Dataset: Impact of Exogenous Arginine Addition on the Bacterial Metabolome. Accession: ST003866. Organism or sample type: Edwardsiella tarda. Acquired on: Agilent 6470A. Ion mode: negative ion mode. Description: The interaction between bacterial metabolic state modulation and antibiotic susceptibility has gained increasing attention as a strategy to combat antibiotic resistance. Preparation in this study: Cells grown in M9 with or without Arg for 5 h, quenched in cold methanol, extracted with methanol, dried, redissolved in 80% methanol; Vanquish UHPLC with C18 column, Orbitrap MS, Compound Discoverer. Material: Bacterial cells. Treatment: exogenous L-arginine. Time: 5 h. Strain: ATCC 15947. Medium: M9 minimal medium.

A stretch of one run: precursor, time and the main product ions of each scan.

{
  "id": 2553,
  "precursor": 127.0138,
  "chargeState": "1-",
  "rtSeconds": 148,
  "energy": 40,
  "ms2": {"55.8927": 4, "85.0282": 5, "86.0235": 9, "99.0076": 6, "100.0393": 7, "127.0136": 100}
}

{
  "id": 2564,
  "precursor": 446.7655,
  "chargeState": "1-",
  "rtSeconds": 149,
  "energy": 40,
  "ms2": {"70.0628": 44, "75.8761": 49, "197.1002": 45, "224.8390": 100, "225.9298": 44, "400.0139": 47}
}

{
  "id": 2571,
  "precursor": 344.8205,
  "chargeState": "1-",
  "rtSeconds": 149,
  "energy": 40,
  "ms2": {"94.9161": 48, "108.9220": 21, "120.0568": 23, "138.9053": 36, "182.8958": 37, "219.0045": 100, "219.0316": 91, "263.0480": 23}
}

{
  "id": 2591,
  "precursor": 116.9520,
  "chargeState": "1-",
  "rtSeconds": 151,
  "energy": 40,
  "ms2": {"99.9246": 100, "100.9247": 10}
}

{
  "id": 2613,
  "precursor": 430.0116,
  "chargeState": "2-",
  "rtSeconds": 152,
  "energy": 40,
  "ms2": {"77.5698": 10, "78.9579": 100, "80.4612": 13, "92.3330": 11, "221.8403": 33, "223.5681": 10, "323.3835": 10}
}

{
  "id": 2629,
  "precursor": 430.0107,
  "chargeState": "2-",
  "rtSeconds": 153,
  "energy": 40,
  "ms2": {"78.9578": 100, "121.4915": 10, "204.7462": 12, "219.2699": 91, "337.5028": 11}
}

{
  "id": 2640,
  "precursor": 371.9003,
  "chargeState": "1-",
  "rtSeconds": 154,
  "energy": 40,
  "ms2": {"103.9188": 64, "118.0636": 36, "235.9257": 100, "333.3805": 41}
}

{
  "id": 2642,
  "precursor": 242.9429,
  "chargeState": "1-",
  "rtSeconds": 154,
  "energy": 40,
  "ms2": {"116.9271": 4, "118.9654": 13, "122.8930": 8, "146.9600": 69, "174.9551": 100}
}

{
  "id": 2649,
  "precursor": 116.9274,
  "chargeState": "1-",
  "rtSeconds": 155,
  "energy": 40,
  "ms2": {"73.0283": 1, "99.9246": 17, "100.9247": 1, "116.9277": 100}
}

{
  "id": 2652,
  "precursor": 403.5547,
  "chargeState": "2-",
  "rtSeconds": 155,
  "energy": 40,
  "ms2": {"78.9577": 98, "95.1225": 23, "124.7243": 22, "134.0458": 26, "149.3218": 21, "220.1381": 96, "267.2332": 100, "291.4160": 20, "371.7410": 19, "526.8369": 19}
}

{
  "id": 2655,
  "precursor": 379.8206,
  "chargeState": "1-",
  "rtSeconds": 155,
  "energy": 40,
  "ms2": {"50.6590": 21, "51.3482": 24, "58.4161": 28, "63.8950": 24, "150.5485": 25, "219.3823": 24, "220.4105": 100, "265.8279": 47, "283.8390": 83}
}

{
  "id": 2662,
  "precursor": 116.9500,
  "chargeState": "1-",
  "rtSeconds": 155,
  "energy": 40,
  "ms2": {"73.0283": 8, "99.9246": 100, "100.9247": 11, "116.9483": 8}
}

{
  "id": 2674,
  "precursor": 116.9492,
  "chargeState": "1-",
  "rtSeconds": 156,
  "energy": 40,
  "ms2": {"73.0283": 9, "99.9246": 100, "100.9247": 9}
}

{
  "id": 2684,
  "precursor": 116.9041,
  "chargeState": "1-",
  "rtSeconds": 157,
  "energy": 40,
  "ms2": {"73.0283": 11, "99.9246": 100, "100.9247": 10, "116.9024": 8}
}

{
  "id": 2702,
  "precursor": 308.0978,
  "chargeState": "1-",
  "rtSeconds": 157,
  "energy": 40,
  "ms2": {"87.0075": 27, "87.9239": 58, "103.9189": 100, "183.9126": 40, "193.8606": 35, "195.8757": 33, "217.8598": 26, "243.8782": 54, "249.8102": 26, "261.8911": 94}
}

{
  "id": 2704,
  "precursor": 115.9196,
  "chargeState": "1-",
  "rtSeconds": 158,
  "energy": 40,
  "ms2": {"73.0282": 8, "99.9247": 100, "115.9197": 96}
}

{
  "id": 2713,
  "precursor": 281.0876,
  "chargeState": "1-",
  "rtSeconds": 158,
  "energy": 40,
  "ms2": {"103.9191": 100, "134.8937": 50, "164.9297": 48, "174.8777": 43, "224.8388": 62, "243.8815": 36, "263.8339": 54}
}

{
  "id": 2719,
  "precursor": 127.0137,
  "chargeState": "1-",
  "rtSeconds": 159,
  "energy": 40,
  "ms2": {"86.0240": 5, "99.0074": 6, "100.0393": 7, "112.0157": 5, "127.0137": 100}
}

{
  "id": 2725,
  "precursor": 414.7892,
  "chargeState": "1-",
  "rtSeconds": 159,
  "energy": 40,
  "ms2": {"124.1755": 24, "180.4488": 23, "221.8322": 100, "258.8228": 51, "303.4456": 31, "346.8043": 44}
}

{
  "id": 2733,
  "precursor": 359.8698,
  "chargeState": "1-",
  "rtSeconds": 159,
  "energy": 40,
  "ms2": {"50.6947": 15, "90.7647": 13, "117.7464": 14, "131.1363": 13, "151.5810": 15, "165.5938": 13, "193.0051": 16, "219.6823": 100, "226.5764": 13, "291.8830": 16}
}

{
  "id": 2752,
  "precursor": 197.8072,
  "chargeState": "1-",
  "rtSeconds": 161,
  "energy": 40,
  "ms2": {"87.9239": 7, "103.9190": 55, "122.8930": 27, "123.9009": 12, "141.9113": 17, "142.9455": 7, "160.8410": 35, "162.8381": 100, "169.9062": 10, "197.8073": 75}
}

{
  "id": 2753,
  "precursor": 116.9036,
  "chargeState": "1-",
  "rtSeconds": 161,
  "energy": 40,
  "ms2": {"73.0283": 8, "99.9246": 100, "100.9246": 8, "116.9067": 8}
}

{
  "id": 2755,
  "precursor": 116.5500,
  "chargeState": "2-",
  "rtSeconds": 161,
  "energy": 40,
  "ms2": {"73.0284": 9, "99.9246": 100, "219.6444": 6}
}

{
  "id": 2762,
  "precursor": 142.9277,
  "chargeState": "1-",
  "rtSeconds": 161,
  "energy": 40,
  "ms2": {"65.3235": 20, "75.0075": 100, "76.9628": 23}
}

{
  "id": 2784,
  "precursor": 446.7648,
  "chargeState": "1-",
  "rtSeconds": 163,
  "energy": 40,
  "ms2": {"57.4639": 38, "59.8776": 42, "93.1364": 34, "99.9244": 62, "111.4724": 35, "221.4681": 82, "221.4931": 100}
}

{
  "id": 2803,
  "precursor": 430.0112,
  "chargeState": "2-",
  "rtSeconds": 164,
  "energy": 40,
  "ms2": {"78.9578": 100, "161.0496": 14, "221.5954": 39, "233.1447": 10, "282.7185": 12, "303.4581": 14, "374.6070": 12}
}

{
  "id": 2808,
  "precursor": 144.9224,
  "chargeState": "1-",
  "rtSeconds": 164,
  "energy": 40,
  "ms2": {"80.9944": 5, "99.9244": 10, "100.9324": 10, "115.9195": 100, "116.9195": 6}
}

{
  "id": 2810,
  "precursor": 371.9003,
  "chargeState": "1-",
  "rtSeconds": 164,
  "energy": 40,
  "ms2": {"59.0189": 30, "103.9188": 36, "155.0810": 31, "235.9246": 100, "267.2011": 29, "305.3776": 30}
}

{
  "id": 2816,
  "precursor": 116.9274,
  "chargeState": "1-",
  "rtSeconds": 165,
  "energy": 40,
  "ms2": {"73.0283": 1, "99.9246": 18, "100.9247": 2, "116.9276": 100}
}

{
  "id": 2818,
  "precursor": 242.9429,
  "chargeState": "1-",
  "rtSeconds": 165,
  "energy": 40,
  "ms2": {"78.9577": 6, "116.9277": 6, "118.9650": 22, "122.8930": 6, "146.9601": 86, "174.9551": 100}
}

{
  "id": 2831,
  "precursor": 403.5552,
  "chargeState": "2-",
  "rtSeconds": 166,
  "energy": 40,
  "ms2": {"58.5179": 15, "78.9577": 67, "99.9244": 16, "125.2615": 15, "134.0457": 26, "152.9947": 17, "219.9960": 100, "267.2326": 92, "339.4773": 15, "653.2438": 19}
}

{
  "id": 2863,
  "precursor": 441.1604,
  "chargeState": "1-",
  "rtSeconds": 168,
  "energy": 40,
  "ms2": {"68.8873": 58, "188.0596": 63, "220.2728": 100, "259.3228": 54, "268.9703": 64}
}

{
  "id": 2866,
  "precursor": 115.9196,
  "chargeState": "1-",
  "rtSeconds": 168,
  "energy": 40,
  "ms2": {"73.0283": 3, "99.9247": 97, "115.9197": 100}
}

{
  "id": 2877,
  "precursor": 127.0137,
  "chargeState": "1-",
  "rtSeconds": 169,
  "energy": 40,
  "ms2": {"52.9202": 4, "71.0127": 4, "74.0349": 4, "83.0490": 6, "86.0234": 9, "99.0072": 6, "100.0390": 7, "127.0137": 100}
}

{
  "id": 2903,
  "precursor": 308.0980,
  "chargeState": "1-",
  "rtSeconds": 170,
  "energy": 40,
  "ms2": {"87.0077": 26, "87.9241": 40, "103.9188": 100, "183.9121": 29, "193.8597": 35, "217.8604": 26, "221.2650": 27, "243.8792": 75, "249.8093": 29, "261.8906": 90}
}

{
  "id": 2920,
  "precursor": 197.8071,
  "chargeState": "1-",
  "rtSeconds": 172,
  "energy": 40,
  "ms2": {"87.9239": 6, "103.9190": 53, "122.8929": 25, "123.9008": 12, "141.9116": 13, "142.9455": 7, "160.8411": 37, "162.8381": 100, "169.9058": 10, "197.8073": 74}
}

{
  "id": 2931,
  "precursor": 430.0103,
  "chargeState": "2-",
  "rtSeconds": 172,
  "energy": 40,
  "ms2": {"65.8481": 11, "74.9105": 11, "78.9578": 100, "80.4803": 12, "82.6285": 11, "221.6435": 41, "292.5380": 11, "404.0696": 12, "419.0736": 12, "526.0373": 12}
}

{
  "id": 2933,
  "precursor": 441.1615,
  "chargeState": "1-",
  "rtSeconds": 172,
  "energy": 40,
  "ms2": {"50.4714": 25, "52.6202": 25, "100.7640": 23, "134.9647": 25, "221.3069": 100, "405.8831": 32, "407.2286": 26}
}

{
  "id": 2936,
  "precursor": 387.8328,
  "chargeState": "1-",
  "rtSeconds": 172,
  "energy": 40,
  "ms2": {"219.1393": 100, "219.1874": 52, "219.1995": 58, "224.8444": 91}
}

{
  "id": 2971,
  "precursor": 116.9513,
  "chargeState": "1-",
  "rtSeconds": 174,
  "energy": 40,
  "ms2": {"99.9246": 100, "100.9247": 9, "116.9533": 7}
}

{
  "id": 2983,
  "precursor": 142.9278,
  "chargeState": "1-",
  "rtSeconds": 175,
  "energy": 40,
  "ms2": {"61.2908": 21, "75.0073": 100, "89.5268": 21, "102.6168": 19, "113.9254": 40}
}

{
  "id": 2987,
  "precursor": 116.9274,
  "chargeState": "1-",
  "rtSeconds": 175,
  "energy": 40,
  "ms2": {"99.9246": 17, "100.9248": 2, "116.9276": 100}
}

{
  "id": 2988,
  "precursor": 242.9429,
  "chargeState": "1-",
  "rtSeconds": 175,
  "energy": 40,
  "ms2": {"118.9651": 22, "146.9601": 78, "174.9552": 100}
}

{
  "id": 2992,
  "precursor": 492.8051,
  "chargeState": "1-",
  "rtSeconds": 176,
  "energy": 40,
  "ms2": {"52.5557": 13, "69.1221": 13, "73.8348": 10, "75.5578": 11, "198.9774": 14, "218.4909": 100, "262.7912": 13, "414.5865": 16, "421.9605": 13}
}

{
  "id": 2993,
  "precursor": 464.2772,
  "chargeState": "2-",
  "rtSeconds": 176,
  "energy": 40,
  "ms2": {"70.0072": 20, "215.0516": 24, "219.7378": 100, "219.7633": 41, "267.2328": 60, "303.4467": 27, "321.6616": 26, "405.2219": 24, "439.0437": 23, "502.7851": 28}
}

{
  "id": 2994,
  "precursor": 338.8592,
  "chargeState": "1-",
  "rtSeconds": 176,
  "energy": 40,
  "ms2": {"83.3275": 25, "102.9474": 38, "110.6085": 25, "137.9476": 27, "158.7903": 27, "190.9270": 27, "200.2905": 29, "219.5335": 92, "219.5609": 100, "280.6242": 26}
}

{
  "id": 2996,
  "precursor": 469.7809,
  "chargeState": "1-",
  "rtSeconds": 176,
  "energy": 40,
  "ms2": {"144.8753": 55, "169.1145": 71, "173.0411": 67, "224.8485": 100, "264.3300": 63, "283.8022": 74, "465.3365": 68}
}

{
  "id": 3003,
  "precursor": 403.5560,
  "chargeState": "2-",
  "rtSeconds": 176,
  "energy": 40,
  "ms2": {"78.9577": 69, "134.0458": 15, "157.6623": 12, "218.7708": 100, "243.8806": 13, "267.2338": 73, "289.8861": 20, "333.0630": 14, "370.3825": 14, "518.1183": 11}
}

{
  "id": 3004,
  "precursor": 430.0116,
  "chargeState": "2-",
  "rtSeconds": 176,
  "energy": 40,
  "ms2": {"69.4734": 12, "76.0316": 9, "78.9578": 100, "80.9915": 10, "126.7777": 12, "200.1197": 10, "218.8881": 94, "303.4467": 11, "374.8255": 11, "615.1685": 12}
}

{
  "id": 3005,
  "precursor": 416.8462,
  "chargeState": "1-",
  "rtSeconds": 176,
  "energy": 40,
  "ms2": {"53.9188": 22, "60.8892": 25, "99.9246": 45, "115.9190": 27, "133.1620": 23, "156.8099": 29, "221.1086": 100, "249.9384": 23, "296.8332": 26, "347.2869": 22}
}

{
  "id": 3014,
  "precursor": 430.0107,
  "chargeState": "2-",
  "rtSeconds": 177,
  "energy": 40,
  "ms2": {"68.8430": 14, "76.4718": 13, "78.9578": 100, "96.0725": 14, "161.1838": 14, "223.8737": 34, "444.6336": 14, "474.5656": 14, "617.1130": 14, "620.8763": 13}
}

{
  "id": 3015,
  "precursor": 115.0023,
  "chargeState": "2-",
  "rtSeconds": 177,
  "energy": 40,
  "ms2": {"71.0490": 4, "74.0234": 4, "97.9300": 39, "99.9245": 100, "220.7492": 7, "220.7760": 4}
}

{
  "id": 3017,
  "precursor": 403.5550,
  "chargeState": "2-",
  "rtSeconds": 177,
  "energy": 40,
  "ms2": {"78.9578": 85, "88.6976": 20, "152.9956": 27, "167.3085": 21, "221.1936": 45, "221.2200": 47, "243.8789": 29, "267.2326": 100, "378.0064": 20, "508.5168": 22}
}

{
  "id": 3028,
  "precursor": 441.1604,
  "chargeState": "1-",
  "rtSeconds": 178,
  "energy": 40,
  "ms2": {"219.7607": 87, "219.7880": 100, "262.7414": 24, "294.7067": 25, "367.6881": 28}
}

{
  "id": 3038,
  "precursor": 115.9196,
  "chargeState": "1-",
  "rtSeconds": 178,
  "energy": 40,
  "ms2": {"99.9247": 98, "115.9197": 100}
}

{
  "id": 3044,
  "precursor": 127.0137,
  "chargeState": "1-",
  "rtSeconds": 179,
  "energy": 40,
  "ms2": {"53.0662": 5, "75.9724": 5, "86.0234": 11, "127.0135": 100}
}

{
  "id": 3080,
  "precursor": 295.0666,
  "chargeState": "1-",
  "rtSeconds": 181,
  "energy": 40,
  "ms2": {"95.9691": 14, "110.9443": 17, "114.0015": 13, "158.9780": 26, "183.9247": 22, "218.9259": 35, "218.9523": 100, "250.8404": 27, "259.8267": 17, "282.8303": 56}
}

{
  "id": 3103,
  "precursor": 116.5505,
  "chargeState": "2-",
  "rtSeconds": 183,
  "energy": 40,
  "ms2": {"99.9246": 100}
}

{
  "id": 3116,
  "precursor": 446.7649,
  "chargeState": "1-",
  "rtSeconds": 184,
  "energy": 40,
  "ms2": {"52.0895": 68, "54.0628": 67, "55.7141": 60, "88.1704": 69, "174.5777": 61, "218.5624": 70, "218.6184": 100, "224.8453": 84, "389.2247": 66}
}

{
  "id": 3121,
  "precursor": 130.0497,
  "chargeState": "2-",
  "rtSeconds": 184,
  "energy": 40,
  "ms2": {"61.9871": 36, "64.9386": 13, "87.0439": 37, "99.9245": 39, "100.9319": 13, "113.9246": 23, "115.9196": 100, "169.6077": 12, "221.6385": 22, "221.6639": 24}
}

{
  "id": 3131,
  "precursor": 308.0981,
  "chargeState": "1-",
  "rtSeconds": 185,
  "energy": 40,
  "ms2": {"87.0077": 34, "87.9242": 43, "103.9188": 100, "175.8498": 33, "181.8963": 33, "183.9133": 37, "217.8602": 33, "221.2160": 42, "243.8790": 67, "261.8906": 100}
}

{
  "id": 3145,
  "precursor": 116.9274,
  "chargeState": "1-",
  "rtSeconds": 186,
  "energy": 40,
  "ms2": {"99.9245": 17, "100.9248": 2, "116.9276": 100}
}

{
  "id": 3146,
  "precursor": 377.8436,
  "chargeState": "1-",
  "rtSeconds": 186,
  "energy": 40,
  "ms2": {"54.2010": 12, "56.3422": 14, "68.7866": 13, "71.8083": 12, "79.0843": 12, "91.5612": 15, "99.9248": 24, "197.8785": 16, "219.3571": 13, "219.4195": 100}
}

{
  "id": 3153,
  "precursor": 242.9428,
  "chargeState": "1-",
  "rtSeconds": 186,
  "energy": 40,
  "ms2": {"82.9136": 6, "102.9988": 6, "118.9652": 15, "122.8931": 8, "146.9601": 74, "174.9552": 100}
}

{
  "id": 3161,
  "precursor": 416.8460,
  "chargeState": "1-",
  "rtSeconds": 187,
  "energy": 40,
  "ms2": {"87.9830": 27, "99.9242": 44, "220.1180": 100, "220.1441": 69, "327.2289": 34}
}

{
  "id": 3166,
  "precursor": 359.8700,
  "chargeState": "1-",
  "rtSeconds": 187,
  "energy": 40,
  "ms2": {"66.3211": 24, "68.3633": 28, "108.3248": 25, "177.7644": 31, "183.1547": 22, "206.4188": 26, "221.9741": 100, "291.8852": 45}
}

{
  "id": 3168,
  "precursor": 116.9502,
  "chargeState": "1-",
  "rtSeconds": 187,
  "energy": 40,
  "ms2": {"99.9246": 100, "100.9247": 10, "116.9488": 7}
}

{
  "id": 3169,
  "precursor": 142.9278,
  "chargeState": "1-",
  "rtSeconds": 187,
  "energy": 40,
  "ms2": {"67.0182": 26, "75.0075": 100, "113.9252": 52, "135.1396": 32}
}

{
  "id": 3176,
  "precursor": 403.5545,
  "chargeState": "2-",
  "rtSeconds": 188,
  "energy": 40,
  "ms2": {"65.2459": 15, "73.2408": 13, "78.9578": 66, "134.0461": 26, "218.7638": 100, "267.2328": 69, "289.8852": 14, "418.4122": 13, "519.1547": 13, "630.0940": 15}
}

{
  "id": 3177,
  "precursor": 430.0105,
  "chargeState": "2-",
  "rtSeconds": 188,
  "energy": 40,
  "ms2": {"78.9577": 100, "94.9871": 14, "103.0474": 14, "156.3443": 12, "220.8099": 69, "230.0904": 14, "248.2578": 13, "609.2402": 15}
}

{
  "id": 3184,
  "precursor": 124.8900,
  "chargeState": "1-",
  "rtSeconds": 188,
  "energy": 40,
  "ms2": {"69.0335": 35, "77.9007": 22, "91.8955": 21, "97.0276": 26, "124.8914": 100}
}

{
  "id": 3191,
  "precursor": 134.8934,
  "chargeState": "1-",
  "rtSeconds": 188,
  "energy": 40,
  "ms2": {"56.0551": 1, "75.0074": 3, "87.0074": 1, "99.9246": 4, "134.8934": 100}
}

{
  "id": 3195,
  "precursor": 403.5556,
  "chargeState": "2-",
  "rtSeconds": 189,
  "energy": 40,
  "ms2": {"78.9579": 100, "134.0461": 41, "221.2988": 33, "221.3242": 86, "261.8926": 24, "267.2332": 89, "353.5121": 25, "574.9897": 25, "675.2272": 23, "758.5583": 26}
}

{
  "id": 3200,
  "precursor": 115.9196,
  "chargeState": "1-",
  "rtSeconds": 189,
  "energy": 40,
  "ms2": {"99.9247": 100, "115.9197": 97}
}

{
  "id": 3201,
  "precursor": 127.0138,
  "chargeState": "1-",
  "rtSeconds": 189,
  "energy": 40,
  "ms2": {"71.0125": 5, "86.0234": 14, "96.0585": 5, "99.0074": 11, "100.0391": 6, "127.0136": 100}
}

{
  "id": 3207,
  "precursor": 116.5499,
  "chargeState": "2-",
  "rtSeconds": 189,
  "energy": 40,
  "ms2": {"99.9245": 100, "221.0981": 4}
}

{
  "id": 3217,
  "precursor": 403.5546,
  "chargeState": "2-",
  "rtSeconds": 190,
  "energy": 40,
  "ms2": {"78.9577": 100, "134.0463": 50, "152.9961": 20, "220.8442": 57, "220.8687": 42, "243.8752": 25, "261.8891": 20, "267.2336": 64, "403.5587": 21, "695.8377": 23}
}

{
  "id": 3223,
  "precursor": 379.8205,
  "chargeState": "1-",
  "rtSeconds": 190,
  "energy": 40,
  "ms2": {"129.1089": 18, "156.8339": 21, "220.0776": 100, "265.8294": 35, "283.8395": 47}
}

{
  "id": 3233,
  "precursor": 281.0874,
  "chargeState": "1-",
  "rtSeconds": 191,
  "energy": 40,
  "ms2": {"103.9189": 100, "115.9192": 40, "134.8935": 50, "164.9295": 36, "174.8772": 46, "224.8403": 68, "234.9322": 35, "243.8783": 36, "252.7757": 41, "262.8882": 37}
}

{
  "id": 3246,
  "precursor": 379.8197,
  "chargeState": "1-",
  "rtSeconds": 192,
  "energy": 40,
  "ms2": {"51.0485": 33, "71.0488": 28, "223.8833": 28, "265.8298": 45, "282.1891": 29, "283.8381": 100, "327.0528": 28}
}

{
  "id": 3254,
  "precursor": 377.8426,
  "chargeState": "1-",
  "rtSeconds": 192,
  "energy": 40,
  "ms2": {"54.9245": 30, "89.0159": 27, "90.9329": 35, "99.9244": 37, "136.0752": 30, "221.0900": 100, "323.1013": 33, "366.8955": 29}
}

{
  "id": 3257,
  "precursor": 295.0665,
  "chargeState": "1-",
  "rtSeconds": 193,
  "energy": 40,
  "ms2": {"107.1023": 21, "115.0802": 23, "128.9516": 21, "157.1913": 21, "164.9262": 27, "224.8379": 43, "250.8404": 24, "282.8308": 100}
}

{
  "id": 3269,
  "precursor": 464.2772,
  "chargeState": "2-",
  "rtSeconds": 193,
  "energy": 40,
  "ms2": {"84.4263": 37, "127.8102": 38, "223.6822": 100, "267.2325": 55}
}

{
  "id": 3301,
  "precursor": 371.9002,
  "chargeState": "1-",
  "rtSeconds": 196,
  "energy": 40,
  "ms2": {"103.9188": 20, "207.0382": 13, "219.2626": 100, "235.9260": 46, "257.1982": 13, "273.1844": 13}
}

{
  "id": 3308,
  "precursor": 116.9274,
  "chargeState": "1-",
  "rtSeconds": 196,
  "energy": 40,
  "ms2": {"99.9246": 17, "100.9247": 2, "116.9276": 100}
}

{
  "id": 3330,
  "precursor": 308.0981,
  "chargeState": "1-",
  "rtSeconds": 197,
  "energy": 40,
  "ms2": {"87.0075": 31, "87.9242": 45, "103.9189": 100, "181.8963": 26, "183.9120": 30, "193.8602": 34, "219.7472": 82, "243.8798": 69, "249.8106": 32, "261.8902": 98}
}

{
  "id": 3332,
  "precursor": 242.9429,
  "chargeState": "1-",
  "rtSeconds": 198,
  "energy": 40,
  "ms2": {"67.9039": 5, "116.9268": 6, "118.9651": 19, "146.9601": 72, "174.9551": 100, "223.7517": 13}
}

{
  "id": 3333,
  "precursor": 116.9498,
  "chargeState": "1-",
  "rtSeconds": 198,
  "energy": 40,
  "ms2": {"99.9246": 100, "100.9247": 10, "116.9478": 9}
}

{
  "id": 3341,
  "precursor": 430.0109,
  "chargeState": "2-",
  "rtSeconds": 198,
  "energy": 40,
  "ms2": {"78.9576": 100, "113.6755": 14, "160.9113": 16, "163.7070": 14, "180.9463": 16, "218.7477": 23, "224.8292": 21, "289.1217": 16, "343.1679": 16, "490.5099": 16}
}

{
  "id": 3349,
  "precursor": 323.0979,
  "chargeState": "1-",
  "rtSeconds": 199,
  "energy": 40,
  "ms2": {"67.9212": 46, "126.8805": 55, "160.8413": 51, "174.9554": 100, "197.8677": 47, "221.0751": 44, "283.0103": 46}
}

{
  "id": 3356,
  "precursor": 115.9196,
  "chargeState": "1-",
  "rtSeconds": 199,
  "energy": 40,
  "ms2": {"99.9246": 99, "115.9197": 100}
}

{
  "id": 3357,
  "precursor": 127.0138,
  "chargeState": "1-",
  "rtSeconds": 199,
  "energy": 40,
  "ms2": {"64.0765": 5, "86.0232": 9, "99.0078": 8, "100.0391": 7, "127.0137": 100}
}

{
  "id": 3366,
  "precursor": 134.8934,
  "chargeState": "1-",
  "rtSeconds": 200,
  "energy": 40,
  "ms2": {"75.0075": 4, "87.0078": 1, "99.9245": 4, "117.9171": 1, "134.8935": 100}
}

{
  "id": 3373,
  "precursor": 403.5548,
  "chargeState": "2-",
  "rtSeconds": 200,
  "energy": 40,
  "ms2": {"73.4953": 25, "78.9577": 85, "85.9192": 28, "115.7724": 32, "134.0457": 35, "223.7473": 52, "267.2326": 100, "382.1679": 28, "442.5840": 27, "631.9901": 28}
}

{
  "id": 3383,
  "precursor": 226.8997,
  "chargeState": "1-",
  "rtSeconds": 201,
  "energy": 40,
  "ms2": {"87.9242": 16, "94.9162": 18, "124.8902": 30, "130.9828": 36, "138.9060": 15, "143.9090": 23, "158.9779": 49, "179.9025": 13, "180.9114": 17, "219.0153": 100}
}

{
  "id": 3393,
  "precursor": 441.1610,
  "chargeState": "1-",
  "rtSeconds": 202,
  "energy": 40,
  "ms2": {"53.0571": 38, "63.1633": 40, "88.8393": 41, "113.7127": 52, "118.0618": 43, "147.3797": 44, "221.6419": 96, "221.6669": 100, "268.6599": 50}
}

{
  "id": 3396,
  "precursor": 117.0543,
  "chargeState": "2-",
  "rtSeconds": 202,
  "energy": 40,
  "ms2": {"99.9246": 100, "100.9247": 9}
}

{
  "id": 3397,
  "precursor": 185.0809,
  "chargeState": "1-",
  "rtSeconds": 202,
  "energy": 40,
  "ms2": {"99.9247": 5, "110.8945": 5, "116.9273": 100, "117.9276": 8, "126.8896": 4, "138.8898": 6, "140.8988": 12, "156.8939": 14, "156.9542": 3, "166.9097": 3}
}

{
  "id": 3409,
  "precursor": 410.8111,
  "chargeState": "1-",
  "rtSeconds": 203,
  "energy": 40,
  "ms2": {"136.9094": 55, "180.8985": 27, "221.2236": 100, "265.2507": 24, "304.2769": 22, "327.9123": 23, "342.8271": 33}
}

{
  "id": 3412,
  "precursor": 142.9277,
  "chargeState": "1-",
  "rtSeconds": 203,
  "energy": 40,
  "ms2": {"54.6765": 21, "55.7781": 20, "62.1171": 18, "70.8634": 22, "75.0074": 100, "86.6627": 19, "113.9248": 38, "139.9282": 21}
}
